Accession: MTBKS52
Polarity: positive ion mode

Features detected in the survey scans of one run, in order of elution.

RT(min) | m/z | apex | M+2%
5.67 | 111.981 | 2.4e1 | -
5.67 | 771.225 | 7.9e1 | -
5.67 | 766.282 | 3.5e1 | -
5.68 | 128.951 | 5.1e1 | -
5.70 | 741.194 | 4.1e1 | -
5.70 | 739.190 | 3.9e1 | -
5.73 | 711.177 | 4.4e1 | -
5.73 | 515.240 | 4.1e1 | -
5.73 | 112.014 | 2.7e1 | -
5.75 | 128.949 | 4.9e1 | -
5.78 | 456.242 | 3.3e1 | -
5.79 | 271.184 | 5.5e1 | -
5.81 | 1429.046 | 4.0e1 | -
5.81 | 186.952 | 3.9e1 | -
5.81 | 613.302 | 3.1e1 | -
5.81 | 112.958 | 1.8e1 | -
5.82 | 719.208 | 3.2e1 | -
5.82 | 331.079 | 2.8e1 | -
5.84 | 1048.387 | 8.4e1 | -
5.84 | 759.196 | 7.9e1 | -
5.84 | 559.161 | 4.4e1 | -
5.84 | 429.140 | 2.2e1 | -
5.84 | 141.958 | 4.6e1 | -
5.89 | 121.028 | 4.1e1 | -
5.90 | 139.036 | 7.1e1 | -
5.90 | 329.980 | 4.9e1 | -
5.93 | 186.956 | 4.0e1 | -
5.93 | 112.011 | 2.9e1 | -
5.93 | 1278.704 | 2.3e1 | -
5.94 | 111.981 | 1.9e1 | -
5.99 | 111.984 | 2.5e1 | -
6.01 | 112.015 | 2.6e1 | -
6.02 | 114.967 | 1.8e1 | -
6.04 | 469.104 | 5.6e1 | -
6.05 | 353.079 | 3.4e1 | -
6.05 | 1122.981 | 2.1e1 | -
6.06 | 128.952 | 6.0e1 | -
6.06 | 776.199 | 2.6e1 | -
6.07 | 473.225 | 2.1e1 | -
6.09 | 659.188 | 7.9e1 | -
6.09 | 761.171 | 2.9e1 | -
6.10 | 331.081 | 3.6e1 | -
6.10 | 527.146 | 3.2e1 | -
6.11 | 711.177 | 2.5e1 | -
6.11 | 171.989 | 1.8e1 | -
6.11 | 515.113 | 2.2e1 | -
6.12 | 671.184 | 3.5e1 | -
6.14 | 629.126 | 4.1e1 | -
6.14 | 1048.529 | 2.4e1 | -
6.14 | 112.012 | 2.2e1 | -
6.14 | 115.963 | 2.1e1 | -
6.17 | 110.016 | 2.1e1 | -
6.20 | 141.956 | 4.8e1 | -
6.22 | 478.150 | 2.3e1 | -
6.23 | 801.197 | 3.0e1 | -
6.24 | 130.964 | 7.7e1 | -
6.25 | 169.978 | 2.2e1 | -
6.26 | 112.013 | 2.7e1 | -
6.26 | 1461.767 | 2.5e1 | -
6.27 | 111.979 | 1.9e1 | -
6.28 | 689.192 | 6.7e1 | -
6.28 | 509.139 | 2.1e1 | -
6.28 | 473.235 | 1.9e1 | -
6.30 | 269.134 | 2.5e1 | -
6.32 | 161.130 | 4.9e1 | -
6.32 | 301.248 | 4.1e1 | -
6.32 | 432.122 | 1.8e1 | -
6.33 | 431.131 | 4.6e1 | -
6.33 | 714.269 | 2.8e1 | -
6.34 | 669.161 | 3.7e1 | -
6.35 | 457.124 | 3.5e1 | -
6.37 | 442.264 | 4.4e1 | -
6.38 | 479.133 | 1.9e1 | -
6.38 | 112.957 | 1.8e1 | -
6.39 | 778.217 | 8.8e1 | -
6.39 | 177.049 | 3.5e1 | -
6.40 | 810.267 | 8.7e1 | -
6.40 | 824.279 | 6.5e1 | -
6.40 | 1575.472 | 2.5e1 | -
6.40 | 1539.455 | 2.0e1 | -
6.40 | 805.215 | 1.8e1 | -
6.41 | 556.153 | 6.4e1 | -
6.41 | 547.286 | 4.9e1 | -
6.41 | 833.159 | 3.0e1 | -
6.41 | 600.324 | 2.6e1 | -
6.41 | 807.679 | 2.4e1 | -
6.41 | 780.224 | 1.7e1 | -
6.42 | 817.190 | 4.1e1 | -
6.44 | 141.958 | 5.4e1 | -
6.44 | 186.957 | 3.9e1 | -
6.45 | 729.184 | 5.8e1 | -
6.46 | 419.091 | 6.5e1 | -
6.47 | 166.084 | 3.6e1 | -
6.52 | 111.982 | 2.4e1 | -
6.54 | 110.016 | 2.2e1 | -
6.56 | 112.015 | 3.6e1 | -
6.57 | 171.987 | 1.8e1 | -
6.60 | 186.952 | 4.4e1 | -
6.61 | 800.273 | 3.0e1 | -
6.62 | 549.291 | 7.0e1 | -
